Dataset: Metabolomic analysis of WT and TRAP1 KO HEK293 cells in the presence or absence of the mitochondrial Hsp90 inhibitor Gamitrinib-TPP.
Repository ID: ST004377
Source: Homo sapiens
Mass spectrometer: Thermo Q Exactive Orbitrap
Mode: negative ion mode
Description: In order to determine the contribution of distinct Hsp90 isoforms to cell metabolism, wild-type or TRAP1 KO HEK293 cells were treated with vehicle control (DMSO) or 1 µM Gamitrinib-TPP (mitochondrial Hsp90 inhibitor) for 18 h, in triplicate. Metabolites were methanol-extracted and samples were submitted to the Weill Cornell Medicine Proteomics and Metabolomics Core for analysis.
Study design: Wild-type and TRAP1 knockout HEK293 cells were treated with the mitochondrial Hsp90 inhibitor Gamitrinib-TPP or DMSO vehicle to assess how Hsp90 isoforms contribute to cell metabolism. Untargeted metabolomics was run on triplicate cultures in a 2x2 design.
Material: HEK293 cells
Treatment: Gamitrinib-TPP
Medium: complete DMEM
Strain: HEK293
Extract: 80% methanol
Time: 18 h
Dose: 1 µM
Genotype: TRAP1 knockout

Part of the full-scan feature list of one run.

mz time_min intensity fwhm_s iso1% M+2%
264.952 14.84 6.5e4 13 - -
289.961 14.84 4.2e4 18 - -
140.967 14.84 3.7e4 18 - -
272.930 14.84 3.6e4 22 - -
275.018 14.87 3.6e5 21 7 -
504.944 14.87 3.4e5 18 10 -
300.950 14.87 8.6e4 18 - -
100.986 14.87 4.0e4 341 - -
520.917 14.87 3.6e4 16 - -
273.002 14.87 2.7e4 9 - -
272.922 14.89 1.8e5 29 - -
526.926 14.89 1.3e5 17 - -
426.879 14.89 8.3e4 25 - -
646.890 14.89 4.8e4 16 - -
200.986 14.91 2.6e5 18 - -
354.062 14.91 5.8e4 14 - -
542.929 14.91 5.6e4 14 - -
288.960 14.91 4.0e4 17 - -
331.892 14.91 3.3e4 25 - -
150.056 14.91 2.4e4 25 - -
332.890 14.93 4.7e4 16 - -
162.956 14.93 4.2e4 12 - -
139.938 14.93 3.8e4 11 - -
366.937 14.93 3.4e4 14 - -
314.880 14.95 3.5e5 14 - -
137.941 14.95 1.9e5 13 - -
254.991 14.95 1.5e5 12 - -
95.976 14.95 1.5e5 13 - -
236.903 14.95 9.9e4 17 - -
374.847 14.95 8.0e4 12 - -
437.142 14.95 7.7e4 11 - -
269.942 14.95 7.5e4 16 - -
336.016 14.95 6.3e4 16 - -
338.888 14.95 4.4e4 17 - -
255.913 14.95 4.3e4 16 - -
315.880 14.95 4.3e4 14 - -
136.965 14.95 2.9e4 43 - -
339.200 14.95 2.6e4 20 - -
176.936 14.98 3.9e5 42 - -
176.944 14.98 1.6e5 20 - -
